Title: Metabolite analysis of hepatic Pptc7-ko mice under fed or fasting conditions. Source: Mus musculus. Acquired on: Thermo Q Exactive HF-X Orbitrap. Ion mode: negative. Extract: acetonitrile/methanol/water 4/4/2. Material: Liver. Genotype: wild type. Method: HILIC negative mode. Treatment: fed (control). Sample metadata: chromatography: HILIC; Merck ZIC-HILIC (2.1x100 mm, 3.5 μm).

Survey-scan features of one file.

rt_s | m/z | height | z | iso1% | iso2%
643 | 125.035 | 1.1e6 | - | - | -
643 | 198.088 | 1.0e6 | - | - | -
643 | 308.567 | 6.3e5 | - | - | -
643 | 97.040 | 5.9e5 | - | - | -
644 | 344.032 | 2.2e6 | - | - | -
644 | 109.040 | 9.4e5 | - | - | -
644 | 412.533 | 8.0e5 | - | - | -
644 | 227.064 | 2.7e6 | - | - | -
644 | 306.181 | 2.4e6 | - | - | -
644 | 299.100 | 6.9e5 | - | - | -
644 | 144.970 | 6.8e5 | - | - | -
644 | 657.123 | 6.2e5 | - | - | -
645 | 161.045 | 3.5e6 | - | - | -
645 | 160.911 | 3.2e6 | - | - | -
645 | 158.911 | 3.1e6 | - | - | -
645 | 319.027 | 1.7e6 | - | - | -
645 | 87.044 | 1.4e6 | - | - | -
645 | 218.066 | 7.4e5 | - | - | -
645 | 114.935 | 1.4e6 | - | - | -
645 | 253.050 | 1.4e6 | - | - | -
645 | 91.029 | 1.0e6 | - | - | -
646 | 239.034 | 1.3e6 | - | - | -
646 | 275.022 | 2.4e6 | - | - | -
646 | 232.939 | 2.0e6 | - | - | -
646 | 188.103 | 1.0e6 | - | - | -
646 | 274.025 | 6.0e5 | - | - | -
646 | 174.970 | 6.0e5 | - | - | -
647 | 535.037 | 4.8e6 | 1 | 16 | -
647 | 72.992 | 3.6e6 | - | - | -
647 | 331.948 | 2.2e6 | - | - | -
647 | 233.924 | 2.0e6 | 1 | 13 | -
647 | 123.901 | 1.4e6 | - | - | -
647 | 618.085 | 1.3e6 | - | - | -
647 | 125.899 | 6.1e5 | - | - | -
647 | 292.946 | 2.0e6 | 1 | 16 | 12
647 | 234.921 | 1.6e6 | - | - | -
647 | 132.638 | 9.5e5 | - | - | -
647 | 133.390 | 9.4e5 | 3 | 35 | -
647 | 262.093 | 6.9e5 | - | - | -
647 | 313.931 | 6.8e5 | - | - | -
648 | 235.953 | 2.7e6 | - | - | -
648 | 208.934 | 2.2e6 | - | - | -
648 | 134.893 | 1.9e6 | 1 | 8 | 33
648 | 370.868 | 1.5e6 | 1 | 23 | 16
648 | 146.965 | 1.3e6 | - | - | -
648 | 373.039 | 9.8e5 | - | - | -
648 | 210.931 | 9.0e5 | - | - | -
648 | 311.901 | 7.1e5 | - | - | -
648 | 355.088 | 4.0e6 | 1 | 16 | -
648 | 231.098 | 3.9e6 | 1 | 10 | -
648 | 310.902 | 3.0e6 | - | - | -
648 | 161.056 | 2.9e6 | - | - | -
648 | 336.898 | 1.8e6 | 1 | 26 | -
648 | 235.991 | 1.6e6 | - | - | -
648 | 444.923 | 1.5e6 | 1 | 24 | -
648 | 386.969 | 1.3e6 | - | - | -
648 | 348.935 | 1.3e6 | - | - | -
648 | 333.059 | 9.4e5 | - | - | -
648 | 216.098 | 9.4e5 | - | - | -
648 | 116.933 | 6.6e5 | - | - | -
649 | 317.135 | 5.4e6 | 1 | 16 | -
649 | 314.965 | 2.5e6 | 1 | 14 | -
649 | 144.077 | 2.3e6 | - | - | -
649 | 426.912 | 1.4e6 | 1 | 25 | -
649 | 400.049 | 1.2e6 | - | - | -
649 | 122.975 | 7.0e5 | - | - | -
649 | 313.969 | 6.1e5 | - | - | -
650 | 320.011 | 1.4e6 | - | - | -
650 | 113.035 | 8.3e5 | - | - | -
650 | 207.955 | 1.2e6 | - | - | -
651 | 146.014 | 3.1e6 | - | - | -
651 | 146.078 | 2.6e6 | - | - | -
651 | 170.012 | 2.6e6 | - | - | -
651 | 247.990 | 7.5e5 | - | - | -
651 | 643.025 | 4.3e6 | 1 | 28 | 7
651 | 422.087 | 2.4e6 | - | - | -
651 | 721.002 | 1.8e6 | 1 | 29 | -
651 | 156.027 | 1.5e6 | - | - | -
651 | 323.028 | 1.3e6 | - | - | -
651 | 584.021 | 1.1e6 | - | - | -
651 | 397.988 | 1.1e6 | - | - | -
651 | 330.014 | 9.6e5 | - | - | -
651 | 603.004 | 9.6e5 | - | - | -
651 | 564.808 | 9.2e5 | - | - | -
651 | 306.119 | 9.2e5 | - | - | -
651 | 565.911 | 8.3e5 | - | - | -
651 | 593.043 | 7.5e5 | - | - | -
651 | 278.088 | 6.7e5 | - | - | -
651 | 576.033 | 6.1e5 | - | - | -
651 | 321.065 | 5.9e5 | - | - | -
652 | 462.032 | 2.6e6 | 1 | 13 | 16
652 | 147.042 | 2.5e6 | - | - | -
652 | 279.072 | 7.4e5 | - | - | -
652 | 247.093 | 5.4e6 | 1 | 11 | -
652 | 315.081 | 3.1e6 | 1 | 11 | -
652 | 485.101 | 1.8e6 | 1 | 17 | -
652 | 129.018 | 1.6e6 | - | - | -
652 | 245.971 | 1.2e6 | - | - | -
652 | 221.066 | 1.0e6 | - | - | -
652 | 217.082 | 1.0e6 | - | - | -
